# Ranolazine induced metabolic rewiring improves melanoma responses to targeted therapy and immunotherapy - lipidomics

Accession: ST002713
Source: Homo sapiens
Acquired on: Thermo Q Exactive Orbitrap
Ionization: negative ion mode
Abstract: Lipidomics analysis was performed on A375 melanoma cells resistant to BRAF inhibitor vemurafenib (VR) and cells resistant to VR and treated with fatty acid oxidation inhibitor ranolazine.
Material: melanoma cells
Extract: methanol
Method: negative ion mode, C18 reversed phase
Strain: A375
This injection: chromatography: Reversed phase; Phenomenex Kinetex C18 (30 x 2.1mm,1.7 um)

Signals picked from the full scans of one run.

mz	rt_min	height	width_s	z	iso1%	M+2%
174.954	1.00	1.7e4	49	-	-	-
161.035	1.00	7.4e3	2	-	-	-
165.018	1.00	7.0e3	5	-	-	-
171.113	1.00	6.9e3	4	-	-	-
195.066	1.00	6.5e3	9	-	-	-
431.301	1.00	6.5e3	2	-	-	-
130.094	1.00	5.7e3	3	-	-	-
127.075	1.01	7.2e3	28	-	-	-
347.171	1.01	7.1e3	6	-	-	-
185.092	1.01	6.9e3	4	-	-	-
299.045	1.01	6.4e3	2	-	-	-
289.166	1.01	6.3e3	4	-	-	-
191.082	1.01	5.8e3	2	-	-	-
223.097	1.01	5.7e3	3	-	-	-
255.222	1.02	1.3e4	14	-	-	-
342.229	1.02	1.2e4	57	-	-	-
209.154	1.02	7.4e3	8	-	-	-
180.077	1.02	6.5e3	5	-	-	-
267.160	1.02	5.8e3	4	-	-	-
232.061	1.02	8.5e3	28	-	-	-
242.080	1.02	6.7e3	3	-	-	-
179.056	1.02	6.4e3	7	-	-	-
191.093	1.02	5.6e3	2	-	-	-
489.177	1.03	9.9e3	8	-	-	-
417.118	1.03	8.6e3	5	-	-	-
136.039	1.03	7.9e3	38	-	-	-
251.202	1.03	6.7e3	4	-	-	-
140.034	1.03	6.3e3	13	-	-	-
192.102	1.03	6.0e3	5	-	-	-
253.108	1.04	7.6e3	4	-	-	-
174.946	1.04	7.3e3	18	-	-	-
210.848	1.04	6.2e3	4	-	-	-
226.145	1.04	5.5e3	5	-	-	-
483.152	1.05	8.1e3	6	-	-	-
237.978	1.05	7.1e3	5	-	-	-
154.927	1.05	6.6e3	7	-	-	-
218.958	1.05	5.5e3	2	-	-	-
258.901	1.06	5.8e3	3	-	-	-
277.145	1.06	9.1e3	28	-	-	-
327.182	1.06	7.5e3	6	-	-	-
313.130	1.06	6.1e3	2	-	-	-
251.165	1.06	5.4e3	2	-	-	-
271.941	1.08	1.1e4	46	-	-	-
283.248	1.08	6.4e3	2	-	-	-
385.187	1.08	6.3e3	6	-	-	-
357.229	1.08	6.1e3	4	-	-	-
216.992	1.08	5.7e3	8	-	-	-
220.960	1.08	6.6e3	5	-	-	-
327.145	1.08	6.2e3	3	-	-	-
177.055	1.08	5.9e3	6	-	-	-
199.061	1.08	5.1e3	4	-	-	-
241.072	1.09	1.2e4	16	-	-	-
209.154	1.09	7.3e3	12	-	-	-
177.103	1.10	6.0e3	4	-	-	-
301.202	1.10	5.4e3	2	-	-	-
219.977	1.10	8.3e3	11	-	-	-
459.260	1.10	6.5e3	4	-	-	-
142.086	1.10	6.2e3	15	-	-	-
419.229	1.10	5.8e3	2	-	-	-
305.023	1.10	5.5e3	2	-	-	-
147.065	1.11	1.2e4	2	-	-	-
202.029	1.11	9.5e3	4	-	-	-
205.108	1.11	8.6e3	6	-	-	-
261.135	1.11	7.8e3	17	-	-	-
179.056	1.11	7.5e3	20	-	-	-
231.978	1.11	6.8e3	6	-	-	-
375.166	1.11	6.0e3	6	-	-	-
188.082	1.11	5.8e3	4	-	-	-
177.113	1.12	9.5e3	2	-	-	-
200.092	1.12	8.1e3	8	-	-	-
357.156	1.12	7.9e3	3	-	-	-
191.082	1.12	7.1e3	3	-	-	-
188.129	1.12	7.0e3	7	-	-	-
169.061	1.12	6.9e3	4	-	-	-
184.061	1.12	6.4e3	4	-	-	-
146.081	1.12	1.0e4	6	-	-	-
233.103	1.12	7.1e3	6	-	-	-
172.061	1.12	6.5e3	4	-	-	-
242.080	1.12	5.7e3	6	-	-	-
219.087	1.12	5.4e3	2	-	-	-
228.169	1.13	9.7e3	39	-	-	-
287.995	1.13	7.5e3	7	-	-	-
143.034	1.13	7.4e3	4	-	-	-
185.093	1.13	6.9e3	8	-	-	-
194.093	1.13	6.6e3	4	-	-	-
162.066	1.13	5.4e3	2	-	-	-
223.097	1.14	6.1e3	2	-	-	-
289.166	1.14	5.7e3	4	-	-	-
127.014	1.14	9.3e3	22	-	-	-
344.244	1.14	8.8e3	23	-	-	-
289.087	1.15	1.0e4	6	-	-	-
209.850	1.15	6.2e3	8	-	-	-
189.030	1.15	5.7e3	4	-	-	-
297.280	1.16	7.2e3	15	-	-	-
238.975	1.16	6.5e3	6	-	-	-
149.081	1.16	2.4e4	3	-	-	-
207.123	1.16	2.0e4	5	-	-	-
347.172	1.16	9.4e3	5	-	-	-
257.151	1.16	9.1e3	6	-	-	-
221.958	1.16	8.9e3	40	-	-	-
459.166	1.16	7.7e3	3	-	-	-
175.097	1.16	7.7e3	5	-	-	-
228.124	1.16	7.5e3	14	-	-	-
259.082	1.16	7.1e3	8	-	-	-
202.108	1.16	6.7e3	4	-	-	-
305.161	1.16	6.1e3	6	-	-	-
311.150	1.16	6.1e3	4	-	-	-
191.128	1.17	4.2e4	2	-	-	-
237.973	1.17	1.2e4	12	-	-	-
373.223	1.17	8.3e3	7	-	-	-
174.113	1.17	8.3e3	6	-	-	-
161.045	1.17	7.2e3	5	-	-	-
303.182	1.17	6.7e3	5	-	-	-
221.129	1.17	5.7e3	3	-	-	-
223.134	1.17	1.5e4	82	-	-	-
185.911	1.17	6.9e3	5	-	-	-
399.203	1.17	6.2e3	3	-	-	-
303.145	1.17	6.0e3	5	-	-	-
209.082	1.17	5.6e3	8	-	-	-
343.140	1.18	9.1e3	10	-	-	-
336.888	1.18	7.3e3	6	-	-	-
196.097	1.18	6.8e3	15	-	-	-
361.224	1.19	1.1e4	27	-	-	-
236.948	1.19	6.9e3	3	-	-	-
477.271	1.20	6.9e3	4	-	-	-
248.582	1.20	2.1e4	10	-	-	-
239.067	1.20	1.2e4	53	-	-	-
401.182	1.21	6.8e3	3	-	-	-
180.102	1.21	6.5e3	9	-	-	-
216.853	1.21	2.1e4	103	-	-	-
593.123	1.22	8.8e3	27	-	-	-
231.978	1.22	7.6e3	13	-	-	-
325.166	1.22	7.0e3	4	-	-	-
347.040	1.22	6.7e3	6	-	-	-
134.035	1.22	5.2e3	4	-	-	-
248.080	1.23	7.2e4	11	-	-	-
498.171	1.24	1.4e4	9	-	-	-
130.058	1.24	8.2e3	40	-	-	-
487.255	1.24	7.5e3	6	-	-	-
368.977	1.24	9.2e4	4	-	-	-
161.035	1.24	8.0e3	20	-	-	-
339.182	1.24	6.1e3	4	-	-	-
412.967	1.25	2.9e4	4	-	-	-
249.150	1.25	7.7e3	4	-	-	-
207.102	1.25	6.5e3	4	-	-	-
165.019	1.25	5.5e3	6	-	-	-
165.091	1.25	5.1e3	3	-	-	-
255.222	1.26	1.3e4	4	-	-	-
297.280	1.26	7.5e3	11	-	-	-
249.078	1.26	7.4e3	7	-	-	-
199.061	1.26	6.5e3	3	-	-	-
209.082	1.26	5.6e3	5	-	-	-
236.977	1.26	6.1e4	92	-	-	-
224.028	1.27	1.1e5	5	1	7	-
497.168	1.27	4.4e4	11	-	-	-
299.045	1.27	8.2e3	17	-	-	-
240.058	1.28	4.5e4	5	-	-	-
187.009	1.28	7.8e3	48	-	-	-
285.933	1.28	7.6e3	15	-	-	-
311.150	1.28	5.4e3	3	-	-	-
152.034	1.28	9.7e3	45	-	-	-
182.921	1.28	9.6e3	24	-	-	-
445.208	1.28	7.2e3	6	-	-	-
309.171	1.28	7.0e3	10	-	-	-
317.125	1.28	6.1e3	10	-	-	-
161.045	1.28	5.9e3	3	-	-	-
415.307	1.28	5.4e3	2	-	-	-
325.202	1.29	6.9e3	8	-	-	-
327.254	1.29	6.5e3	4	-	-	-
405.213	1.30	7.0e3	5	-	-	-
145.097	1.30	6.6e3	2	-	-	-
211.919	1.30	5.8e3	4	-	-	-
221.154	1.31	8.0e3	7	-	-	-
177.055	1.31	6.0e3	8	-	-	-
160.935	1.32	2.7e4	77	-	-	-
237.974	1.32	1.1e4	13	-	-	-
355.213	1.32	6.7e3	8	-	-	-
447.135	1.32	3.4e4	16	1	22	-
417.250	1.32	7.1e3	9	-	-	-
427.234	1.32	6.1e3	4	-	-	-
443.265	1.32	5.6e3	4	-	-	-
323.186	1.32	5.5e3	4	-	-	-
162.939	1.32	5.5e3	3	-	-	-
203.023	1.33	4.4e4	99	-	-	-
411.239	1.33	2.4e4	4	-	-	-
417.192	1.33	8.9e3	23	-	-	-
198.864	1.33	6.5e3	5	-	-	-
189.030	1.33	5.5e3	4	-	-	-
238.913	1.34	1.4e4	33	-	-	-
445.208	1.34	9.6e3	8	-	-	-
267.160	1.34	7.0e3	11	-	-	-
215.051	1.34	1.0e4	31	-	-	-
401.182	1.35	8.4e3	6	-	-	-
385.223	1.35	8.2e3	19	-	-	-
515.286	1.35	6.9e3	4	-	-	-
195.066	1.35	6.7e3	7	-	-	-
190.859	1.36	6.3e3	4	-	-	-
255.135	1.36	6.0e3	5	-	-	-
281.140	1.36	8.7e3	9	-	-	-
511.183	1.37	7.9e3	3	-	-	-
533.297	1.37	6.9e3	6	-	-	-
443.229	1.38	9.1e3	7	-	-	-
281.176	1.38	8.9e3	22	-	-	-
287.995	1.38	8.2e3	11	-	-	-
249.150	1.38	8.0e3	12	-	-	-
431.193	1.38	8.0e3	6	-	-	-
325.166	1.38	7.4e3	5	-	-	-
199.061	1.38	6.1e3	4	-	-	-
223.145	1.38	5.9e3	3	-	-	-
517.266	1.38	7.4e3	9	-	-	-
228.124	1.38	6.5e3	6	-	-	-
180.066	1.39	8.8e3	8	-	-	-
387.166	1.39	8.4e3	11	-	-	-
315.218	1.39	8.3e3	12	-	-	-
259.082	1.39	8.0e3	17	-	-	-
179.107	1.39	6.2e3	2	-	-	-
445.187	1.40	1.3e4	19	-	-	-
531.281	1.40	8.1e3	9	-	-	-
435.122	1.41	2.6e4	4	1	33	40
228.979	1.41	2.4e4	91	-	-	-
489.271	1.41	9.8e3	17	-	-	-
311.150	1.41	8.3e3	8	-	-	-
220.960	1.41	7.5e3	2	-	-	-
375.239	1.41	1.3e4	18	-	-	-
345.192	1.41	8.1e3	7	-	-	-
261.135	1.41	7.7e3	4	-	-	-
301.906	1.41	7.6e3	6	-	-	-
297.171	1.41	7.4e3	15	-	-	-
127.014	1.41	6.9e3	8	-	-	-
174.933	1.41	6.7e3	5	-	-	-
401.255	1.41	6.1e3	3	-	-	-
291.161	1.41	5.7e3	3	-	-	-
195.066	1.41	5.6e3	3	-	-	-
209.154	1.42	7.8e3	9	-	-	-
369.192	1.42	6.9e3	14	-	-	-
276.941	1.42	6.7e3	4	-	-	-
265.148	1.42	6.1e3	4	-	-	-
405.213	1.42	6.1e3	2	-	-	-
198.077	1.42	6.0e3	4	-	-	-
198.113	1.42	6.7e3	3	-	-	-
237.150	1.43	1.0e4	53	-	-	-
267.114	1.43	8.6e3	2	-	-	-
255.215	1.43	6.2e3	6	-	-	-
277.181	1.44	9.0e3	10	-	-	-
299.114	1.44	8.3e3	17	-	-	-
207.102	1.44	7.8e3	6	-	-	-
357.265	1.44	6.4e3	3	-	-	-
338.989	1.44	7.8e3	6	-	-	-
209.129	1.44	5.5e3	2	-	-	-
189.030	1.45	6.2e3	6	-	-	-
533.297	1.46	7.9e3	2	-	-	-
517.302	1.46	7.9e3	5	-	-	-
295.138	1.46	5.2e3	4	-	-	-
478.253	1.46	1.2e4	17	-	-	-
392.977	1.46	8.2e3	2	-	-	-
431.193	1.46	7.9e3	10	-	-	-
283.167	1.46	7.1e3	6	-	-	-
255.247	1.47	1.7e4	42	-	-	-
418.974	1.47	1.1e4	4	-	-	-
232.061	1.47	8.2e3	5	-	-	-
181.123	1.47	7.0e3	3	-	-	-
212.137	1.47	6.5e3	4	-	-	-
212.129	1.47	6.2e3	5	-	-	-
200.092	1.47	6.1e3	3	-	-	-
371.244	1.48	1.6e4	23	-	-	-
251.060	1.48	1.2e4	45	-	-	-
167.107	1.48	8.4e3	33	-	-	-
198.864	1.48	7.1e3	6	-	-	-
323.186	1.48	6.9e3	4	-	-	-
524.658	1.48	5.0e4	4	2	47	-
251.129	1.49	1.0e4	30	-	-	-
267.160	1.49	7.8e3	6	-	-	-
445.281	1.49	6.8e3	4	-	-	-
344.244	1.49	6.5e3	3	-	-	-
487.650	1.50	4.0e4	3	2	64	-
487.255	1.50	9.6e3	22	-	-	-
297.280	1.50	9.4e3	4	-	-	-
166.050	1.50	6.9e3	12	-	-	-
127.075	1.50	6.2e3	3	-	-	-
512.658	1.51	1.4e4	2	-	-	-
311.296	1.51	1.0e4	48	-	-	-
455.266	1.52	8.3e3	5	-	-	-
361.187	1.53	8.8e3	18	-	-	-
289.166	1.53	8.2e3	3	-	-	-
531.281	1.53	7.1e3	7	-	-	-
383.281	1.53	7.0e3	6	-	-	-
191.128	1.53	2.9e4	4	-	-	-
271.155	1.53	1.2e4	29	-	-	-
232.975	1.54	6.1e4	3	-	-	-
242.184	1.54	2.1e4	33	-	-	-
149.081	1.54	1.6e4	2	-	-	-
231.978	1.54	1.3e4	8	-	-	-
292.026	1.54	1.3e4	3	-	-	-
489.271	1.54	9.4e3	6	-	-	-
449.239	1.54	7.5e3	4	-	-	-
385.224	1.55	8.4e3	2	-	-	-
521.182	1.55	8.4e3	2	-	-	-
299.027	1.55	7.1e3	22	-	-	-
265.181	1.55	7.0e3	12	-	-	-
305.161	1.55	6.8e3	3	-	-	-
177.055	1.55	6.6e3	3	-	-	-
220.996	1.55	2.4e4	95	-	-	-
191.107	1.55	2.4e4	73	-	-	-
231.124	1.55	6.9e3	7	-	-	-
503.250	1.55	6.8e3	4	-	-	-
461.276	1.55	6.8e3	2	-	-	-
351.120	1.56	1.7e4	14	-	-	-
383.244	1.56	9.2e3	9	-	-	-
519.281	1.56	8.6e3	14	-	-	-
500.658	1.57	1.1e5	3	2	39	-
339.120	1.57	1.7e4	9	-	-	-
216.998	1.57	1.3e4	11	-	-	-
306.077	1.57	7.5e3	10	-	-	-
312.227	1.57	1.3e4	20	-	-	-
297.280	1.57	8.3e3	6	-	-	-
517.266	1.57	7.2e3	3	-	-	-
199.061	1.57	6.6e3	6	-	-	-
277.145	1.57	6.6e3	5	-	-	-
241.181	1.58	1.2e5	46	-	-	-
389.219	1.58	9.6e3	29	-	-	-
157.097	1.58	7.2e3	6	-	-	-
788.546	1.58	2.4e4	37	1	49	-
234.971	1.58	1.0e4	4	-	-	-
314.198	1.58	8.5e3	5	-	-	-
403.234	1.58	8.2e3	7	-	-	-
515.286	1.58	8.2e3	7	-	-	-
251.165	1.58	7.7e3	3	-	-	-
593.123	1.58	7.5e3	2	-	-	-
182.861	1.58	7.4e3	4	-	-	-
283.248	1.58	7.1e3	32	-	-	-
287.223	1.59	2.1e4	25	-	-	-
395.244	1.59	1.6e4	4	-	-	-
369.265	1.59	7.7e3	7	-	-	-
339.182	1.59	7.6e3	11	-	-	-
189.030	1.59	7.2e3	6	-	-	-
537.666	1.60	4.1e4	3	2	50	-
144.044	1.60	1.7e4	101	-	-	-
442.994	1.60	1.4e4	2	-	-	-
392.977	1.60	1.3e4	3	-	-	-
311.150	1.60	9.3e3	6	-	-	-
151.050	1.60	8.3e3	3	-	-	-
148.076	1.60	7.4e3	2	-	-	-
435.224	1.60	7.1e3	11	-	-	-
615.375	1.60	6.5e3	3	-	-	-
327.266	1.60	3.4e4	3	-	-	-
534.985	1.60	1.4e4	2	-	-	-
167.143	1.60	9.2e3	22	-	-	-
165.055	1.60	8.3e3	45	-	-	-
415.307	1.60	7.5e3	4	-	-	-
506.990	1.61	1.6e4	2	-	-	-
269.140	1.61	1.3e4	63	-	-	-
286.211	1.61	7.9e3	2	-	-	-
146.862	1.61	6.8e3	3	-	-	-
525.666	1.62	1.5e5	3	2	44	-
525.250	1.62	5.4e4	15	1	36	-
503.286	1.62	9.3e3	11	-	-	-
317.125	1.62	8.6e3	17	-	-	-
167.107	1.62	6.4e3	4	-	-	-
401.302	1.63	6.3e4	14	1	25	-
216.880	1.63	1.3e4	10	-	-	-
307.159	1.63	1.2e4	3	-	-	-
281.140	1.63	9.2e3	9	-	-	-
126.055	1.63	7.2e3	5	-	-	-
485.276	1.63	6.9e3	4	-	-	-
309.154	1.63	1.4e4	9	-	-	-
225.926	1.63	9.3e3	17	-	-	-
383.281	1.63	7.4e3	3	-	-	-
513.666	1.64	7.8e4	3	2	43	-
385.224	1.64	8.8e3	4	-	-	-
515.287	1.64	8.7e3	3	-	-	-
144.865	1.64	8.4e3	7	-	-	-
350.126	1.65	1.3e4	9	-	-	-
289.087	1.65	1.0e4	9	-	-	-
417.250	1.65	9.8e3	17	-	-	-
259.082	1.65	8.4e3	8	-	-	-
521.182	1.65	4.2e4	3	1	38	-
433.208	1.65	9.4e3	28	-	-	-
404.151	1.66	2.5e4	7	-	-	-
307.078	1.66	1.6e4	9	-	-	-
719.344	1.66	1.6e4	8	-	-	-
345.192	1.66	8.9e3	11	-	-	-
192.856	1.66	8.6e3	4	-	-	-
232.061	1.67	9.0e3	16	-	-	-
232.975	1.68	5.8e4	2	-	-	-
191.128	1.68	5.3e4	2	-	-	-
507.666	1.68	2.9e4	3	-	-	-
149.081	1.68	2.5e4	3	-	-	-
292.025	1.68	2.0e4	3	-	-	-
267.124	1.68	1.4e4	12	-	-	-
441.286	1.68	1.3e4	13	-	-	-
231.978	1.68	1.2e4	4	-	-	-
147.019	1.68	1.1e4	4	-	-	-
172.142	1.68	4.4e4	68	-	-	-
623.967	1.68	2.6e4	2	-	-	-
625.965	1.68	2.3e4	2	-	-	-
180.923	1.68	1.8e4	69	-	-	-
447.224	1.68	1.4e4	11	-	-	-
380.041	1.68	1.3e4	2	-	-	-
169.050	1.68	1.1e4	58	-	-	-
253.108	1.68	1.0e4	20	-	-	-
